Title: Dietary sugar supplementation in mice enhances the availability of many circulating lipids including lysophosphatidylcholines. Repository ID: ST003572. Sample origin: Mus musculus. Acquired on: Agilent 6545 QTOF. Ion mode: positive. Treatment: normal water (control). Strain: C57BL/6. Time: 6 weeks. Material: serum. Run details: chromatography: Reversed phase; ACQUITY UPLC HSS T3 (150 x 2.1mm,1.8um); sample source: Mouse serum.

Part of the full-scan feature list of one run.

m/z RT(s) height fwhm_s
1153.4 76 5.3e2 4
768.5 76 1.4e3 3
1100.3 76 7.0e2 4
322.1 77 8.5e2 3
325.1 77 6.5e2 4
1347.2 77 6.0e2 4
1523.2 77 3.2e2 3
243.2 77 9.6e2 5
150.1 78 5.3e2 3
1101.3 78 4.2e2 3
192.2 78 1.8e3 1
1501.2 78 4.2e2 4
234.1 78 3.8e2 2
316.2 79 1.4e3 1
206.1 79 1.3e3 2
150.1 79 8.6e2 8
233.1 79 8.2e2 6
585.4 79 3.9e2 5
267.1 79 3.6e2 3
154.1 79 1.4e3 2
179.1 79 4.3e2 4
207.1 79 3.9e2 3
157.1 79 3.7e2 9
214.1 79 3.2e2 3
290.2 80 1.2e3 4
171.1 80 9.9e2 1
302.2 80 9.3e2 6
174.1 80 6.1e2 6
892.5 80 3.4e2 7
276.1 80 1.8e3 3
229.2 80 1.6e3 6
171.1 80 1.5e3 7
174.1 80 1.1e3 5
176.1 80 9.8e2 3
153.1 80 8.5e2 2
200.1 80 7.2e2 3
170.1 80 6.8e2 3
152.1 80 6.5e2 5
182.1 80 6.1e2 5
169.1 80 5.7e2 2
